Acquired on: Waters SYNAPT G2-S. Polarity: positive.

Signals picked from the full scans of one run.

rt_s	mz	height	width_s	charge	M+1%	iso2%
282	147.081	9.9e2	20	-	-	-
282	169.102	9.0e2	16	-	-	-
282	142.967	8.9e2	169	-	-	-
282	373.146	8.8e2	16	-	-	-
282	155.086	8.8e2	43	-	-	-
282	165.070	6.9e2	43	-	-	-
282	131.951	6.5e2	64	-	-	-
282	152.062	5.8e2	16	-	-	-
282	313.106	5.0e2	37	-	-	-
282	205.122	4.8e2	53	-	-	-
282	270.908	4.4e2	69	-	-	-
282	123.118	3.8e2	40	-	-	-
287	457.203	2.1e3	28	-	-	-
287	486.232	1.5e3	28	-	-	-
287	250.900	1.5e3	84	-	-	-
287	125.987	1.2e3	260	-	-	-
287	191.144	1.2e3	33	-	-	-
287	281.172	7.8e2	20	-	-	-
287	309.937	7.5e2	97	-	-	-
287	223.169	5.9e2	20	-	-	-
287	246.116	5.3e2	28	-	-	-
287	232.985	4.3e2	53	-	-	-
287	156.891	4.0e2	84	-	-	-
287	188.938	3.5e2	68	-	-	-
291	445.110	6.3e2	25	-	-	-
291	174.128	2.7e2	28	-	-	-
294	467.189	8.9e2	28	-	-	-
294	199.181	4.3e2	64	-	-	-
294	102.014	4.2e2	73	-	-	-
294	143.960	2.9e2	64	-	-	-
294	110.010	2.9e2	81	-	-	-
294	152.985	2.8e2	28	-	-	-
299	208.944	1.7e3	100	-	-	-
299	370.223	1.5e3	23	-	-	-
299	117.935	1.1e3	178	-	-	-
299	286.920	7.9e2	64	-	-	-
299	269.910	6.9e2	101	-	-	-
299	137.060	4.7e2	28	-	-	-
299	124.957	4.6e2	61	-	-	-
299	103.956	3.5e2	69	-	-	-
299	131.963	3.2e2	51	-	-	-
299	166.934	2.8e2	44	-	-	-
299	201.887	2.7e2	36	-	-	-
302	209.117	2.7e3	16	-	-	-
302	253.195	2.6e3	25	-	-	-
302	180.102	2.1e3	25	-	-	-
302	289.102	1.9e3	23	-	-	-
302	130.967	1.6e3	178	-	-	-
302	247.132	1.2e3	16	-	-	-
302	473.160	9.4e2	20	-	-	-
302	185.097	5.8e2	53	-	-	-
302	117.960	5.3e2	148	-	-	-
302	193.917	4.4e2	77	-	-	-
302	266.915	4.1e2	64	-	-	-
302	191.932	3.8e2	36	-	-	-
307	192.949	1.1e3	84	-	-	-
307	493.165	1.1e3	23	-	-	-
307	293.144	9.3e2	28	-	-	-
307	316.212	8.8e2	36	-	-	-
307	246.894	3.0e2	40	-	-	-
307	288.921	2.9e2	40	-	-	-
310	253.143	2.0e3	16	-	-	-
310	159.957	1.3e3	101	-	-	-
310	421.109	1.3e3	25	-	-	-
310	179.917	5.4e2	76	-	-	-
310	222.960	4.5e2	101	-	-	-
310	220.934	2.5e2	48	-	-	-
315	407.131	2.5e3	32	1	28	-
315	191.940	2.0e3	96	-	-	-
315	245.894	2.0e3	88	-	-	-
315	167.918	1.6e3	100	-	-	-
315	223.907	5.0e2	64	-	-	-
315	107.049	4.8e2	68	-	-	-
315	287.917	4.6e2	73	-	-	-
315	149.907	4.0e2	61	-	-	-
315	192.932	3.4e2	36	-	-	-
315	279.864	3.1e2	56	-	-	-
315	173.983	2.8e2	33	-	-	-
319	297.167	2.1e3	25	-	-	-
319	475.120	2.0e3	28	-	-	-
319	299.127	1.8e3	33	-	-	-
319	112.956	1.5e3	207	-	-	-
319	218.928	1.5e3	136	-	-	-
319	233.079	1.3e3	16	-	-	-
319	345.177	7.9e2	23	-	-	-
319	290.859	4.3e2	93	-	-	-
319	213.922	3.7e2	77	-	-	-
319	251.900	3.0e2	36	-	-	-
319	156.043	2.8e2	33	-	-	-
322	223.094	2.6e3	12	-	-	-
322	203.107	2.5e3	20	-	-	-
322	254.023	1.6e3	12	-	-	-
322	267.055	1.5e3	23	-	-	-
322	239.059	1.4e3	36	-	-	-
322	287.126	1.3e3	25	-	-	-
322	245.077	8.1e2	60	-	-	-
322	405.113	6.6e2	25	-	-	-
322	153.023	6.3e2	23	-	-	-
322	124.086	5.7e2	35	-	-	-
322	210.034	5.0e2	36	-	-	-
322	264.932	2.5e2	25	-	-	-
327	151.923	1.6e3	96	-	-	-
327	209.939	1.3e3	96	-	-	-
327	141.959	9.9e2	157	-	-	-
327	209.928	8.7e2	170	-	-	-
327	105.034	8.2e2	20	-	-	-
327	192.922	6.1e2	165	-	-	-
327	227.885	4.2e2	77	-	-	-
327	177.958	2.7e2	40	-	-	-
330	473.199	2.7e3	21	-	-	-
330	401.177	2.5e3	21	-	-	-
330	237.934	4.9e2	113	-	-	-
330	184.886	4.8e2	113	-	-	-
330	135.993	4.6e2	124	-	-	-
330	116.975	4.1e2	68	-	-	-
330	197.916	3.8e2	32	-	-	-
330	168.101	3.1e2	23	-	-	-
330	289.108	2.9e2	28	-	-	-
335	181.933	1.0e3	136	-	-	-
335	137.096	8.5e2	20	-	-	-
335	261.129	3.4e2	23	-	-	-
338	425.141	2.7e3	32	1	23	-
338	345.188	1.6e3	32	-	-	-
338	373.146	1.6e3	16	-	-	-
343	305.186	1.2e3	101	-	-	-
347	486.231	2.5e3	24	-	-	-
347	125.096	2.1e3	17	-	-	-
347	447.127	1.9e3	28	-	-	-
350	149.060	2.3e3	37	-	-	-
350	231.101	2.3e3	28	-	-	-
350	223.131	1.2e3	33	-	-	-
350	179.069	1.1e3	15	-	-	-
355	183.117	2.7e3	17	-	-	-
355	211.148	2.6e3	49	-	-	-
355	245.154	2.5e3	24	-	-	-
355	423.163	2.4e3	13	-	-	-
355	267.175	2.4e3	33	-	-	-
355	117.070	2.4e3	17	-	-	-
355	175.112	2.1e3	17	-	-	-
355	169.101	2.1e3	37	-	-	-
355	185.132	2.0e3	25	-	-	-
355	291.157	1.8e3	25	-	-	-
355	129.070	1.8e3	70	-	-	-
355	209.132	1.7e3	34	-	-	-
355	201.128	1.7e3	44	-	-	-
355	451.156	1.2e3	69	-	-	-
355	145.065	1.1e3	44	-	-	-
355	449.139	9.2e2	54	-	-	-
355	231.136	9.1e2	29	-	-	-
355	337.162	6.8e2	33	-	-	-
355	141.019	5.5e2	53	-	-	-
359	217.122	2.1e3	37	-	-	-
359	123.081	1.4e3	22	-	-	-
359	175.075	1.3e3	29	-	-	-
359	461.141	1.2e3	36	-	-	-
359	205.087	9.6e2	53	-	-	-
363	427.158	2.3e3	36	-	-	-
363	433.146	1.7e3	29	-	-	-
363	225.109	1.6e3	17	-	-	-
363	203.143	1.5e3	83	-	-	-
363	265.107	1.0e3	29	-	-	-
363	271.095	9.5e2	29	-	-	-
363	236.167	8.5e2	37	-	-	-
367	149.133	2.6e3	20	-	-	-
367	118.066	2.2e3	66	-	-	-
367	189.091	2.2e3	29	-	-	-
367	333.241	1.8e3	37	-	-	-
367	342.227	1.6e3	20	-	-	-
367	159.080	6.8e2	81	-	-	-
367	214.987	6.3e2	37	-	-	-
372	429.173	2.4e3	24	-	-	-
372	233.153	2.3e3	25	-	-	-
372	311.145	2.0e3	36	-	-	-
372	435.161	2.0e3	51	-	-	-
372	243.138	1.5e3	54	-	-	-
372	161.096	1.5e3	53	-	-	-
372	215.143	1.1e3	24	-	-	-
375	259.133	2.5e3	20	-	-	-
375	187.148	2.4e3	20	-	-	-
375	297.220	1.9e3	34	-	-	-
375	237.110	1.6e3	32	-	-	-
375	221.154	1.6e3	74	-	-	-
375	499.214	1.6e3	29	-	-	-
375	109.102	1.5e3	86	-	-	-
375	179.107	1.5e3	24	-	-	-
375	302.141	1.1e3	36	-	-	-
375	173.096	9.8e2	44	-	-	-
375	229.157	8.8e2	91	-	-	-
379	203.070	2.0e3	29	-	-	-
379	171.117	1.5e3	63	-	-	-
379	521.199	1.2e3	24	-	-	-
379	189.128	1.2e3	71	-	-	-
379	281.174	1.1e3	53	-	-	-
379	335.221	1.1e3	37	-	-	-
379	317.134	7.0e2	29	-	-	-
384	503.224	2.5e3	17	-	-	-
384	322.201	1.9e3	17	-	-	-
384	401.213	1.5e3	46	-	-	-
384	263.127	1.5e3	41	-	-	-
384	351.178	1.4e3	49	-	-	-
384	314.141	1.4e3	62	-	-	-
384	189.055	1.1e3	32	-	-	-
384	509.271	6.7e2	22	-	-	-
387	119.086	2.5e3	83	-	-	-
387	305.173	1.8e3	49	-	-	-
387	123.117	1.7e3	25	-	-	-
387	441.173	1.7e3	20	-	-	-
387	321.167	1.4e3	34	-	-	-
387	163.112	1.1e3	69	-	-	-
392	172.976	2.7e3	46	-	-	-
392	201.164	2.7e3	20	-	-	-
392	115.055	2.6e3	37	-	-	-
392	265.142	2.1e3	20	-	-	-
392	171.079	2.0e3	34	-	-	-
392	479.189	1.8e3	37	-	-	-
392	135.081	1.8e3	29	-	-	-
392	187.112	1.6e3	58	-	-	-
392	205.122	1.5e3	66	-	-	-
392	481.204	1.5e3	58	-	-	-
392	249.148	1.4e3	44	-	-	-
392	531.217	1.3e3	32	-	-	-
392	307.153	1.3e3	37	-	-	-
392	344.187	1.0e3	17	-	-	-
396	151.112	2.0e3	61	-	-	-
396	263.163	2.0e3	32	-	-	-
396	217.032	1.9e3	54	-	-	-
396	427.193	1.7e3	46	-	-	-
396	443.185	1.6e3	41	-	-	-
396	257.152	1.4e3	20	-	-	-
396	247.169	1.4e3	78	-	-	-
396	137.060	1.4e3	34	-	-	-
396	319.151	1.2e3	41	-	-	-
396	333.205	1.2e3	41	-	-	-
396	367.208	1.0e3	37	-	-	-
396	333.167	8.2e2	46	-	-	-
396	351.213	6.8e2	29	-	-	-
401	553.259	1.3e3	34	-	-	-
401	203.179	1.3e3	29	-	-	-
401	177.127	1.2e3	66	-	-	-
401	339.178	1.0e3	20	-	-	-
401	195.138	8.5e2	66	-	-	-
401	365.193	8.3e2	83	-	-	-
401	287.164	6.4e2	24	-	-	-
404	307.190	2.2e3	29	-	-	-
404	595.347	2.2e3	12	-	-	-
404	201.055	1.7e3	36	-	-	-
404	393.224	1.3e3	49	-	-	-
404	303.158	1.1e3	37	-	-	-
404	175.148	1.1e3	49	-	-	-
404	291.157	8.5e2	49	-	-	-
404	361.198	8.0e2	37	-	-	-
404	251.163	7.8e2	44	-	-	-
408	213.164	2.4e3	29	-	-	-
408	483.219	2.2e3	37	-	-	-
408	241.195	2.0e3	37	-	-	-
408	215.105	1.8e3	29	-	-	-
408	193.122	1.5e3	46	-	-	-
408	349.198	1.2e3	49	-	-	-
408	261.184	1.2e3	16	-	-	-
408	335.183	1.0e3	44	-	-	-
408	363.178	9.6e2	37	-	-	-
408	275.200	9.3e2	44	-	-	-
408	475.192	9.2e2	37	-	-	-
408	426.187	7.4e2	37	-	-	-
413	509.234	2.7e3	24	-	-	-
413	144.991	2.6e3	17	-	-	-
413	487.232	2.6e3	29	-	-	-
413	507.217	1.8e3	17	-	-	-
413	309.168	1.7e3	54	-	-	-
413	521.271	1.7e3	34	-	-	-
413	347.183	1.6e3	41	-	-	-
413	323.183	1.5e3	61	-	-	-
413	501.209	1.4e3	58	-	-	-
413	273.185	1.4e3	46	-	-	-
413	409.218	1.3e3	29	-	-	-
413	491.259	1.1e3	45	-	-	-
413	203.107	1.1e3	25	-	-	-
413	337.197	9.6e2	34	-	-	-
413	395.239	9.4e2	17	-	-	-
413	425.215	8.8e2	45	-	-	-
413	517.236	7.8e2	42	-	-	-
413	243.210	5.9e2	33	-	-	-
416	455.224	2.5e3	17	-	-	-
416	537.265	1.4e3	32	-	-	-
416	563.280	1.3e3	17	-	-	-
421	165.092	2.7e3	25	-	-	-
421	300.200	1.9e3	34	-	-	-
421	232.997	1.9e3	32	-	-	-
421	213.146	1.1e3	32	-	-	-
421	181.073	4.8e2	20	-	-	-
421	229.195	4.4e2	33	-	-	-
421	379.210	4.1e2	28	-	-	-
425	163.148	2.1e3	20	-	-	-
425	511.250	1.4e3	61	-	-	-
425	523.250	7.1e2	37	-	-	-
425	195.088	5.3e2	97	-	-	-
425	277.215	4.5e2	32	-	-	-
425	303.154	4.1e2	48	-	-	-
430	267.171	1.7e3	15	-	-	-
430	325.161	1.4e3	20	-	-	-
430	331.188	7.8e2	54	-	-	-
430	313.178	7.0e2	28	-	-	-
430	379.246	5.9e2	24	-	-	-
430	268.910	3.2e2	28	-	-	-
433	366.263	2.6e3	12	-	-	-
433	467.226	1.1e3	33	-	-	-
433	535.254	1.0e3	41	-	-	-
433	519.254	6.8e2	33	-	-	-
433	471.253	6.2e2	15	-	-	-
433	493.240	5.6e2	61	-	-	-
433	349.201	4.8e2	33	-	-	-
433	483.257	4.7e2	23	-	-	-
433	163.111	3.6e2	28	-	-	-
437	523.286	1.7e3	28	-	-	-
437	205.123	6.1e2	16	-	-	-
437	485.213	2.3e2	20	-	-	-
441	371.164	1.2e3	23	-	-	-
441	515.222	9.3e2	23	-	-	-
441	412.286	8.6e2	25	-	-	-
441	495.252	7.7e2	37	-	-	-
441	383.168	7.2e2	15	-	-	-
441	464.281	4.7e2	28	-	-	-
441	182.059	3.1e2	32	-	-	-
445	240.232	2.7e3	16	-	-	-
445	271.187	1.8e3	12	-	-	-
445	315.196	3.5e2	33	-	-	-
445	317.120	3.4e2	32	-	-	-
450	419.203	1.3e3	20	-	-	-
450	507.253	6.5e2	33	-	-	-
450	531.256	4.4e2	20	-	-	-
453	368.280	2.7e3	16	-	-	-
453	493.276	2.6e3	16	-	-	-
453	537.302	1.3e3	20	-	-	-
453	405.224	1.2e3	12	-	-	-
453	233.155	5.1e2	32	-	-	-
458	449.250	1.8e3	20	1	23	-
458	335.182	8.2e2	23	-	-	-
458	343.187	7.2e2	15	-	-	-
458	166.084	3.9e2	36	-	-	-
458	257.136	3.0e2	28	-	-	-
458	116.963	2.1e2	72	-	-	-
461	293.206	1.4e3	12	-	-	-
461	107.061	1.8e2	43	-	-	-
465	350.254	2.2e3	28	-	-	-
465	367.210	1.6e3	25	-	-	-
465	292.224	8.3e2	15	-	-	-
465	273.094	3.4e2	64	-	-	-
465	575.282	3.2e2	28	-	-	-
465	144.993	2.6e2	48	-	-	-
465	233.077	2.3e2	23	-	-	-
465	207.099	1.5e2	40	-	-	-
469	115.965	2.2e3	158	-	-	-
469	300.326	1.9e3	16	-	-	-
469	329.229	1.2e3	21	-	-	-
469	293.172	9.3e2	23	-	-	-
469	220.934	2.0e2	33	-	-	-
473	259.167	1.3e3	12	-	-	-
473	193.133	5.6e2	36	-	-	-
473	119.089	4.2e2	21	-	-	-
473	295.224	2.4e2	33	-	-	-
478	149.097	2.8e3	28	-	-	-
478	305.211	1.4e3	24	-	-	-
478	327.194	9.2e2	23	-	-	-
478	304.300	7.2e2	16	-	-	-
478	116.973	3.5e2	41	-	-	-
478	339.156	1.8e2	23	-	-	-
478	359.220	1.5e2	35	-	-	-
481	337.235	1.9e3	16	-	-	-
481	345.204	1.5e3	20	-	-	-
481	245.151	4.4e2	44	-	-	-
481	381.224	3.1e2	36	-	-	-
481	267.194	2.8e2	28	-	-	-
486	132.056	3.7e2	113	-	-	-
486	291.193	3.5e2	44	-	-	-
486	245.099	3.0e2	40	-	-	-
486	253.143	2.9e2	40	-	-	-
486	311.220	2.0e2	31	-	-	-
486	131.086	1.8e2	23	-	-	-
486	577.244	1.6e2	28	-	-	-
489	286.311	1.1e3	40	-	-	-
489	323.162	6.0e2	15	-	-	-
489	321.241	3.0e2	36	-	-	-
489	149.083	2.0e2	48	-	-	-
493	375.217	5.6e2	89	-	-	-
493	354.283	3.1e2	20	-	-	-
493	108.068	2.3e2	48	-	-	-
497	249.183	1.4e3	20	-	-	-
497	436.343	7.3e2	28	1	32	-
497	367.244	4.3e2	41	-	-	-
501	117.960	9.3e2	166	-	-	-
501	790.454	8.0e2	20	-	-	-
501	329.210	5.7e2	88	-	-	-
501	325.198	4.8e2	28	-	-	-
501	337.176	3.0e2	16	-	-	-
501	271.168	2.0e2	40	-	-	-
501	176.118	1.5e2	31	-	-	-
501	231.119	1.4e2	36	-	-	-
506	318.240	2.6e3	28	-	-	-
506	746.932	1.7e3	16	-	-	-
506	702.406	1.6e3	12	1	33	-
